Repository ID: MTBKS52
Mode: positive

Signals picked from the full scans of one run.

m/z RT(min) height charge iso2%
613.158 0.96 5.4e1 - -
1579.014 0.96 5.0e1 - -
1409.434 0.96 4.7e1 - -
133.062 0.96 3.4e1 - -
558.093 0.96 3.0e1 - -
304.153 0.96 2.5e1 - -
576.108 0.96 4.8e1 - -
475.186 0.96 3.6e1 - -
1885.464 0.96 2.5e1 - -
175.124 0.97 3.7e1 - -
106.052 0.97 3.2e1 - -
1178.252 0.97 1.5e1 - -
800.145 0.97 1.2e1 - -
1418.333 0.97 1.2e1 - -
244.994 0.98 4.0e1 - -
1527.398 0.98 2.5e1 - -
569.127 0.98 2.5e1 - -
1241.190 0.98 1.8e1 - -
169.013 0.99 4.3e1 - -
965.165 0.99 3.2e1 - -
519.004 0.99 2.9e1 - -
776.110 1.00 4.2e1 - -
367.106 1.00 2.1e1 - -
861.120 1.01 3.2e1 - -
1239.187 1.01 2.7e1 - -
1139.261 1.01 3.9e1 - -
1203.243 1.01 2.4e1 - -
1220.218 1.01 1.7e1 - -
889.062 1.01 1.1e1 - -
805.183 1.02 5.0e1 - -
491.183 1.02 4.0e1 - -
1408.476 1.02 1.2e1 - -
576.099 1.03 5.1e1 - -
145.051 1.03 3.9e1 - -
708.230 1.03 2.4e1 - -
457.024 1.03 1.6e1 - -
726.216 1.03 1.4e1 - -
776.123 1.04 5.3e1 - -
541.137 1.04 3.6e1 2 -
775.150 1.04 3.3e1 - -
558.084 1.04 3.0e1 - -
799.154 1.04 2.4e1 - -
1216.186 1.04 1.8e1 - -
294.007 1.04 1.6e1 - -
1546.420 1.04 1.5e1 - -
475.179 1.05 3.0e1 - -
455.020 1.05 2.2e1 - -
531.073 1.05 2.1e1 - -
697.214 1.05 1.3e1 - -
184.078 1.05 1.2e1 - -
1217.230 1.05 9.2e0 - -
1315.169 1.05 8.4e0 - -
354.110 1.06 2.3e1 - -
874.072 1.06 2.3e1 - -
712.199 1.06 2.2e1 - -
343.135 1.06 2.1e1 - -
433.026 1.06 1.6e1 - -
163.059 1.06 1.5e1 - -
843.141 1.06 1.5e1 - -
821.140 1.06 8.1e0 - -
455.114 1.07 2.4e1 - -
219.026 1.07 1.9e1 - -
798.140 1.07 1.7e1 - -
264.026 1.07 1.8e1 - -
131.051 1.07 1.4e1 - -
116.034 1.07 7.1e0 - -
777.143 1.08 2.8e1 - -
934.121 1.08 8.1e0 - -
275.992 1.09 5.0e1 - -
120.066 1.09 1.4e1 - -
438.046 1.09 1.0e1 - -
230.989 1.10 2.2e1 - -
275.998 1.11 4.1e1 - -
494.026 1.11 2.5e1 - -
205.950 1.11 1.0e1 - -
175.118 1.12 2.2e1 - -
305.130 1.12 9.2e0 - -
169.007 1.12 8.1e0 - -
105.115 1.12 8.0e0 - -
448.172 1.13 3.6e1 - -
324.012 1.13 1.8e1 - -
169.014 1.13 1.3e1 - -
182.081 1.13 1.2e1 - -
128.954 1.13 9.1e0 - -
495.024 1.14 4.9e1 - -
157.014 1.14 2.1e1 - -
265.012 1.14 1.9e1 - -
120.063 1.14 1.0e1 - -
157.019 1.15 2.7e1 - -
139.043 1.15 1.3e1 - -
398.048 1.15 8.1e0 - -
489.195 1.16 2.8e1 - -
225.014 1.16 1.2e1 - -
163.061 1.16 1.2e1 - -
839.153 1.16 1.0e1 - -
541.132 1.17 9.1e0 - -
674.072 1.17 8.1e0 - -
629.972 1.17 7.1e0 - -
150.056 1.18 1.9e1 - -
233.991 1.18 1.0e1 - -
